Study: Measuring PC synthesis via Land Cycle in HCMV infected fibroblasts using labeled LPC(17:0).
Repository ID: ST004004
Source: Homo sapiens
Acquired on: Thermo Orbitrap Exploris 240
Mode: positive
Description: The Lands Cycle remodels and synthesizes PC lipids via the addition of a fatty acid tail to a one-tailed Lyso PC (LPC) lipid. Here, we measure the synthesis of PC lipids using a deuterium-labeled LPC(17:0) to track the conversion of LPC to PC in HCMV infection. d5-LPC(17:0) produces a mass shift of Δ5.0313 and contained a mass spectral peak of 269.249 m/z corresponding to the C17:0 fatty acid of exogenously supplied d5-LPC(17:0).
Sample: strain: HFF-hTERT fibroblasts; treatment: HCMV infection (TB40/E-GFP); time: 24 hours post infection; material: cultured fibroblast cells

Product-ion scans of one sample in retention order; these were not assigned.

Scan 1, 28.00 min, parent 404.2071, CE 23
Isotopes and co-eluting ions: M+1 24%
Peak,mz,Int. [%]
1,78.0793,80
2,196.1177,73
3,202.0440,94
4,214.0568,71
5,217.0856,85
6,265.9575,95
7,290.0565,100
8,300.1413,80

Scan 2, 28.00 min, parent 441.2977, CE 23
Peak,mz,Int. [%]
1,53.9231,9
2,64.9526,8
3,68.0960,8
4,260.8407,7
5,266.9496,7
6,275.9875,8
7,276.0876,8
8,386.6678,7
9,441.2964,100

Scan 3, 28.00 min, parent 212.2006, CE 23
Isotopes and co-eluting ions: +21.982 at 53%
Peak,mz,Int. [%]
1,60.0749,12
2,104.9977,12
3,128.0754,11
4,135.9097,12
5,212.2011,100

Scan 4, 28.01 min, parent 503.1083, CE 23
Peak,mz,Int. [%]
1,59.0024,21
2,91.0525,20
3,141.0896,20
4,149.0446,31
5,167.0553,32
6,202.0656,37
7,261.2178,19
8,281.0515,19
9,299.0614,100
10,359.0272,30
11,388.1794,21
12,415.0363,73
13,438.1725,19
14,449.4895,21

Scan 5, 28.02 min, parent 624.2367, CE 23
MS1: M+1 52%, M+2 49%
Peak,mz,Int. [%]
1,96.1323,90
2,97.0141,91
3,155.1521,94
4,551.6810,100

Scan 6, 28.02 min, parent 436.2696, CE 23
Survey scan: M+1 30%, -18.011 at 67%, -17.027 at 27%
Peak,mz,Int. [%]
1,53.0731,78
2,113.1554,85
3,190.0637,89
4,243.7675,93
5,248.0204,88
6,375.8733,100

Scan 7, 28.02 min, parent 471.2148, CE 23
Peak,mz,Int. [%]
1,113.0284,20
2,151.8989,26
3,223.9495,19
4,286.9064,19
5,397.4229,21
6,401.7389,18
7,471.2143,100

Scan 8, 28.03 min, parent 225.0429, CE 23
Peak,mz,Int. [%]
1,62.8982,35
2,68.0934,40
3,80.0838,41
4,90.8599,34
5,126.9293,38
6,225.0431,100

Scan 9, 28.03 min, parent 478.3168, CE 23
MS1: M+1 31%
Peak,mz,Int. [%]
1,61.6122,100
2,91.1517,83
3,103.4987,89
4,113.6762,95
5,255.7842,93
6,280.6309,84

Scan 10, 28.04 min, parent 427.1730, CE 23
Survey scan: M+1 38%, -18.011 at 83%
Peak,mz,Int. [%]
1,60.0520,11
2,101.8819,9
3,173.1513,9
4,427.1725,100

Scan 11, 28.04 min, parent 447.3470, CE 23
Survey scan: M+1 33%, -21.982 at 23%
Peak,mz,Int. [%]
1,88.9782,46
2,94.0094,38
3,357.2961,33
4,429.1451,100

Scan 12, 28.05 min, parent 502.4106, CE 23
Peak,mz,Int. [%]
1,80.1156,34
2,87.0110,37
3,182.0456,37
4,212.0755,38
5,218.9827,45
6,281.0508,42
7,299.0615,100
8,351.3946,37
9,372.6674,36
10,415.0381,66

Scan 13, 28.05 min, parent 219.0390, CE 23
Peak,mz,Int. [%]
1,71.0942,16
2,75.8831,14
3,88.9780,19
4,173.1267,14
5,219.0382,100

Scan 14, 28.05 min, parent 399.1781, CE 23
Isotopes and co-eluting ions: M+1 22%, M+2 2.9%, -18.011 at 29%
Peak,mz,Int. [%]
1,69.0186,1
2,196.0645,1
3,367.6526,1
4,399.1778,100

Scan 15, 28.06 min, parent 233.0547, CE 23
Peak,mz,Int. [%]
1,63.0605,8
2,88.9782,10
3,101.0542,7
4,122.0432,9
5,233.0545,100

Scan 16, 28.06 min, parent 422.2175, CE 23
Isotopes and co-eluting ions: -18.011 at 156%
Peak,mz,Int. [%]
1,52.1878,97
2,77.8190,80
3,78.7180,96
4,86.7059,87
5,178.3557,87
6,190.6548,80
7,204.1714,100
8,234.2712,92
9,249.5253,88
10,250.0614,84

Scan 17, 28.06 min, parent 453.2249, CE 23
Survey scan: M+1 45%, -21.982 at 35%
Peak,mz,Int. [%]
1,88.1000,22
2,257.2472,31
3,398.0115,33
4,453.2245,100

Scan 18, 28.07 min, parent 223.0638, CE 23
Peak,mz,Int. [%]
1,149.0232,16
2,211.0858,17
3,223.0634,100

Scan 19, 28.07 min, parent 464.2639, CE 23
Peak,mz,Int. [%]
1,54.5740,71
2,58.6417,84
3,94.2299,100
4,95.7506,85
5,99.5509,87
6,109.6468,78
7,167.9828,86
8,188.0627,73
9,380.5356,86
10,459.5336,84

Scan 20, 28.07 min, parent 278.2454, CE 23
Peak,mz,Int. [%]
1,55.8466,80
2,59.7720,82
3,62.4030,70
4,65.7673,100
5,86.6865,74
6,139.7370,73
7,164.6146,89
8,183.8072,79
9,202.6420,82
10,223.3910,85
11,262.3418,72
12,272.8483,98

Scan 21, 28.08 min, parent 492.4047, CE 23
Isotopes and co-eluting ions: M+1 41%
Peak,mz,Int. [%]
1,93.8775,82
2,104.9618,85
3,257.0503,89
4,279.9206,89
5,412.6576,100

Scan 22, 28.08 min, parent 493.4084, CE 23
Peak,mz,Int. [%]
1,58.9371,80
2,62.0925,77
3,86.9842,75
4,150.9316,80
5,178.2086,100
6,242.2288,100
7,268.8651,82
8,387.1473,86
9,432.1283,84

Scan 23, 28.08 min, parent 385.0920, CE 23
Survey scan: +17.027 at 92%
Peak,mz,Int. [%]
1,106.9550,17
2,107.0253,15
3,127.0835,18
4,146.8921,15
5,196.8266,16
6,216.1206,16
7,232.9484,15
8,330.6584,16
9,385.0907,100

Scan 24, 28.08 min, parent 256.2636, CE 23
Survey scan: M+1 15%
Peak,mz,Int. [%]
1,256.2633,100

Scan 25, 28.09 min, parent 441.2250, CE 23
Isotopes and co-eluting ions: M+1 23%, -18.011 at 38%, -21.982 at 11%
Peak,mz,Int. [%]
1,81.8866,3
2,82.0775,3
3,222.8466,3
4,222.9422,3
5,409.8620,3
6,441.2241,100

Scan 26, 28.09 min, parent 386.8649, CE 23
Peak,mz,Int. [%]
1,60.0194,94
2,95.9968,100
3,137.9837,93
4,188.8140,98

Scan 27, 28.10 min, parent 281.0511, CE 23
Peak,mz,Int. [%]
1,53.9556,42
2,88.9781,49
3,269.8863,51
4,281.0508,100

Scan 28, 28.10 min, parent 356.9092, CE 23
Peak,mz,Int. [%]
1,105.0359,84
2,164.2009,95
3,283.8352,100
4,302.3350,86

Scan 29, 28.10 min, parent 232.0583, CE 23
Peak,mz,Int. [%]
1,51.5831,12
2,88.9780,16
3,110.8917,12
4,118.5997,13
5,165.2705,15
6,215.4450,12
7,220.5697,11
8,226.6596,13
9,232.0583,100

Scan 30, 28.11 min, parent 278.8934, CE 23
Peak,mz,Int. [%]
1,92.9845,62
2,95.9283,56
3,127.9109,64
4,149.0231,100
5,167.0343,69
6,207.8506,62
7,226.2854,65

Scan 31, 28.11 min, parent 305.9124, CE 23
Peak,mz,Int. [%]
1,78.0669,79
2,136.9473,100
3,148.8873,78
4,181.9881,92
5,223.2809,84

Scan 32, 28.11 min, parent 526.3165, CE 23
Peak,mz,Int. [%]
1,62.8650,88
2,65.4548,79
3,68.6640,85
4,73.1901,91
5,73.6810,96
6,85.2667,100
7,85.5821,97
8,109.4465,80
9,110.3727,90
10,154.8743,79
11,191.0508,89
12,198.5779,77
13,216.7861,83
14,233.4183,89

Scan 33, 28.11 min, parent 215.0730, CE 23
Peak,mz,Int. [%]
1,63.9928,33
2,79.0972,30
3,80.8870,35
4,113.9661,31
5,186.9222,41
6,215.0727,100

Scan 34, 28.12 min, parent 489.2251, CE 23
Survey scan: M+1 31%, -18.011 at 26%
Peak,mz,Int. [%]
1,63.9654,6
2,64.9679,7
3,113.1121,6
4,155.8858,6
5,202.0656,10
6,279.3259,6
7,286.7060,7
8,345.2626,6
9,489.2247,100

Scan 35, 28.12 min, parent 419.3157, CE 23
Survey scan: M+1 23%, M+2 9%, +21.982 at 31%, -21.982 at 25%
Peak,mz,Int. [%]
1,51.7094,74
2,66.3890,95
3,82.4002,65
4,89.4156,73
5,151.1743,100
6,170.2971,80
7,236.3866,83
8,371.5486,77

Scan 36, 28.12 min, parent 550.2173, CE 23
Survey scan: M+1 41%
Peak,mz,Int. [%]
1,59.8872,98
2,95.9023,86
3,258.2272,88
4,263.1701,92
5,281.0965,91
6,310.7047,93
7,527.1395,100

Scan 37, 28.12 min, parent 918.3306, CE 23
Peak,mz,Int. [%]
1,155.8739,88
2,250.1128,81
3,252.0463,98
4,282.9996,84
5,285.8093,89
6,467.4249,96
7,475.4189,100
8,560.6708,91
9,773.1799,96

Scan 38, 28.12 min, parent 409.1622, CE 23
Peak,mz,Int. [%]
1,54.4281,17
2,54.5098,18
3,55.8785,17
4,82.5671,16
5,199.4934,19
6,409.1617,100

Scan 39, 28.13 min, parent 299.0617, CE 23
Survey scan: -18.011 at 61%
Peak,mz,Int. [%]
1,51.8165,46
2,52.1413,38
3,53.5427,39
4,53.8380,37
5,53.8397,36
6,54.4468,42
7,58.8088,38
8,63.3992,37
9,67.4753,41
10,69.6783,37
11,108.5821,44
12,252.6306,43
13,299.0614,100

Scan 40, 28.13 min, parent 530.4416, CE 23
Peak,mz,Int. [%]
1,70.9257,92
2,146.8918,88
3,173.8570,88
4,313.9867,100

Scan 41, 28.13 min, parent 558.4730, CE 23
Peak,mz,Int. [%]
1,91.9870,67
2,178.7811,61
3,183.0610,63
4,202.0889,100
5,233.8726,63
6,304.1890,65
7,409.4928,61
8,442.8234,65
9,445.3349,59

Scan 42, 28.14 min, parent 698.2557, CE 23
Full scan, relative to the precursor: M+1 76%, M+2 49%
Peak,mz,Int. [%]
1,79.9685,34
2,152.9417,40
3,170.8278,35
4,239.0953,100
5,274.7719,42
6,295.1033,76
7,296.0772,42
8,369.1214,66
9,452.3157,40
10,491.4650,40
11,623.6906,40

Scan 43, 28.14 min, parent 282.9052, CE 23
Peak,mz,Int. [%]
1,62.9630,84
2,63.0166,80
3,66.0511,81
4,74.0317,85
5,125.9272,84
6,192.8258,92
7,281.1891,100

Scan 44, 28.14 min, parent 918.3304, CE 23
Peak,mz,Int. [%]
1,161.8101,95
2,167.4172,90
3,256.2459,98
4,416.5311,99
5,725.6147,100

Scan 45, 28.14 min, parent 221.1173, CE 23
Peak,mz,Int. [%]
1,87.1089,8
2,88.9780,10
3,90.9767,37
4,175.1517,9
5,221.1170,100

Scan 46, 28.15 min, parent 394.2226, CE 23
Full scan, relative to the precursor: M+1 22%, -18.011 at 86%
Peak,mz,Int. [%]
1,64.0154,96
2,112.8526,85
3,272.9644,83
4,309.8837,100
5,344.7776,92

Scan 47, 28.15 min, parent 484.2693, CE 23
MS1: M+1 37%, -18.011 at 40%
Peak,mz,Int. [%]
1,59.9460,46
2,73.9718,43
3,76.1100,51
4,96.0432,48
5,110.0220,47
6,153.1589,44
7,177.8645,48
8,202.0657,90
9,484.2758,100

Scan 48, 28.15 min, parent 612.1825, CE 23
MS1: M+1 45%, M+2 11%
Peak,mz,Int. [%]
1,77.9886,26
2,79.9731,28
3,327.0485,28
4,356.0694,58
5,357.0675,100
6,358.0687,71
7,361.8331,30
8,397.6607,27
9,476.7158,27

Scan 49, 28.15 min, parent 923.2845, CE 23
Peak,mz,Int. [%]
1,240.8464,7
2,339.7607,8
3,357.3246,8
4,431.1115,8
5,923.2853,100

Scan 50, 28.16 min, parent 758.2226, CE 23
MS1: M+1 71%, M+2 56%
Peak,mz,Int. [%]
1,88.9780,4
2,149.0451,9
3,167.0560,5
4,221.0848,10
5,225.0430,7
6,239.0947,17
7,281.0509,26
8,299.0618,100
9,300.0628,4
10,341.0185,8
11,355.0697,46
12,359.0284,30
13,415.0366,34
14,429.0885,52
15,503.1066,51
16,758.2203,8

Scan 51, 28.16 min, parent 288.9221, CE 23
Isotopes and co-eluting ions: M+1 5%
Peak,mz,Int. [%]
1,77.0849,35
2,78.8827,31
3,86.0534,37
4,90.9767,100
5,142.8449,38
6,175.0670,38
7,220.9344,72
8,237.0602,33
9,247.9916,31
